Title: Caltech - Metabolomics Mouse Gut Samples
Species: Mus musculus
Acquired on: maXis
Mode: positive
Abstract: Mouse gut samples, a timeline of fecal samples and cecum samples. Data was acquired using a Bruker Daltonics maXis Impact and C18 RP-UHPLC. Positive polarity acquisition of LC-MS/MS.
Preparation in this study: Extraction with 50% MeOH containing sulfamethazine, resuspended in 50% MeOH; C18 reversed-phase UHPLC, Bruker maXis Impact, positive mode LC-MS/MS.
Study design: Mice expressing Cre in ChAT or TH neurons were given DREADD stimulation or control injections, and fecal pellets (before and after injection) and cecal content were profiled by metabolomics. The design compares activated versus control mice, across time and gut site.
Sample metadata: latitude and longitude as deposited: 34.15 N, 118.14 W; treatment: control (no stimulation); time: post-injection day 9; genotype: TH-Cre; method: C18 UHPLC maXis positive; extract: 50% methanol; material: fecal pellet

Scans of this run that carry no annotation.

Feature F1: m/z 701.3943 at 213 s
# mass,Abund
84.081,0.03
644.011,0.06
701.394,1.00

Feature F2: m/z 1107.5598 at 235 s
# mass,Abund
86.097,0.13
133.049,0.17
141.019,0.13
163.061,0.45
173.130,0.19
201.123,0.28
333.061,0.21
421.346,0.77
422.349,0.15
423.357,0.18
439.355,1.00
440.359,0.34
457.365,0.38
518.308,0.41
519.311,0.29
619.356,0.21
620.354,0.19
747.412,0.19
862.445,0.15
1105.052,0.28
1105.541,0.53
1106.041,0.16

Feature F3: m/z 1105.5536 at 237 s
# mass,Abund
133.048,0.07
141.019,0.16
145.048,0.16
159.028,0.11
163.059,0.39
175.147,0.06
321.082,0.12
339.091,0.11
381.313,0.09
403.339,0.13
409.353,0.07
421.345,0.71
422.348,0.17
423.362,0.13
439.356,1.00
440.358,0.32
457.368,0.26
518.300,0.07
553.388,0.10
571.387,0.09
615.389,0.11
619.360,0.06

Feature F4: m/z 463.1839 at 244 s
# mass,Abund
228.134,0.05
463.184,1.00

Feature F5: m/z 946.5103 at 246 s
# mass,Abund
109.098,0.07
115.039,0.10
141.017,0.34
145.047,0.12
161.130,0.15
163.058,0.18
193.157,0.12
203.176,0.10
215.184,0.07
216.183,0.08
221.187,0.07
299.230,0.07
381.310,0.10
403.338,0.13
409.349,0.09
421.346,0.82
422.350,0.26
423.350,0.07
439.357,1.00
440.357,0.43
457.365,0.29
597.378,0.11

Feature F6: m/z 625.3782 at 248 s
# mass,Abund
477.989,0.05
540.005,0.12
558.016,0.04
622.029,1.00
623.032,0.26

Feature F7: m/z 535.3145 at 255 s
# mass,Abund
107.082,0.03
140.070,0.03
159.092,0.03
535.310,1.00

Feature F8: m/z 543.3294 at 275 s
# mass,Abund
161.133,0.06
499.340,0.08
500.339,0.06
541.319,0.05
543.326,1.00

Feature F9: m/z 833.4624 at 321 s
# mass,Abund
833.468,1.00

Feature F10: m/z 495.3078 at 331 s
# mass,Abund
149.097,0.04
495.308,1.00

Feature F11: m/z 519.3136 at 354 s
# mass,Abund
184.071,0.05
461.309,0.15
462.314,0.05
463.313,0.02
519.314,1.00

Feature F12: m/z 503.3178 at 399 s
# mass,Abund
445.315,0.13
446.316,0.03
447.318,0.01
465.333,0.02
503.320,1.00

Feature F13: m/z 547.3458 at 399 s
# mass,Abund
485.257,0.02
489.341,0.14
490.349,0.03
547.346,1.00

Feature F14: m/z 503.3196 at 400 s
# mass,Abund
445.262,0.12
445.313,0.20
465.339,0.06
503.322,1.00

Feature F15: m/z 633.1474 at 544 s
# mass,Abund
184.890,0.05
223.065,0.07
357.068,0.11
633.148,1.00

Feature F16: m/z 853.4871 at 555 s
# mass,Abund
479.258,0.03
581.318,0.03
582.339,0.03
670.356,0.03
747.416,0.03
751.427,0.05
853.489,1.00

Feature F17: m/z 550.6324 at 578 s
# mass,Abund
282.279,0.14
296.262,0.10
550.628,1.00

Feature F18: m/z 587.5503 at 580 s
# mass,Abund
184.887,0.02
587.547,1.00

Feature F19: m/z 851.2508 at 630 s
# mass,Abund
73.047,0.08
223.062,0.20
224.060,0.09
225.046,0.11
281.049,0.19
285.009,0.28
297.083,0.09
299.064,0.30
300.065,0.09
341.012,0.10
342.016,0.08
355.069,1.00
356.070,0.29
357.068,0.19
359.027,0.23
360.028,0.11
371.103,0.34
372.098,0.16
373.095,0.09
429.086,0.18
430.086,0.10
445.128,0.08

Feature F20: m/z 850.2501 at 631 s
# mass,Abund
73.047,0.10
167.058,0.07
223.062,0.28
224.064,0.06
267.001,0.07
281.054,0.13
285.012,0.21
286.007,0.06
297.080,0.07
299.061,0.40
301.055,0.06
341.016,0.18
355.068,1.00
356.069,0.22
357.065,0.16
359.032,0.21
360.031,0.10
371.102,0.30
373.101,0.10
429.088,0.18
430.090,0.11
445.116,0.07

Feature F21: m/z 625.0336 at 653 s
# mass,Abund
477.990,0.04
540.007,0.11
558.017,0.04
622.029,1.00
623.031,0.19

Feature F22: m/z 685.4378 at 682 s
# mass,Abund
682.135,0.02
685.437,1.00

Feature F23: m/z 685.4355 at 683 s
# mass,Abund
559.522,0.01
685.436,1.00

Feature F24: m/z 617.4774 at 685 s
# mass,Abund
287.945,0.05
289.942,0.05
331.949,0.04
393.969,0.08
395.963,0.04
415.977,0.05
455.986,0.09
457.983,0.04
475.990,0.09
477.986,0.10
540.004,0.27
558.019,0.12
559.517,1.00
560.520,0.35
561.527,0.09
615.571,0.04

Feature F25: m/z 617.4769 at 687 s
# mass,Abund
393.973,0.04
455.990,0.07
475.996,0.11
477.990,0.10
540.004,0.27
558.018,0.16
559.518,1.00
560.518,0.31
561.524,0.08
615.566,0.07

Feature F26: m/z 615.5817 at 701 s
# mass,Abund
158.964,0.04
615.580,1.00

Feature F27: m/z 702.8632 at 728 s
# mass,Abund
90.976,0.04
158.963,0.22
226.950,1.00
227.952,0.04
294.936,0.05
362.925,0.18
430.914,0.05

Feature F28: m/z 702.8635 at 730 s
# mass,Abund
90.977,0.19
158.964,0.23
226.951,1.00
228.954,0.06
280.887,0.07
291.896,0.06
294.936,0.08
359.896,0.07
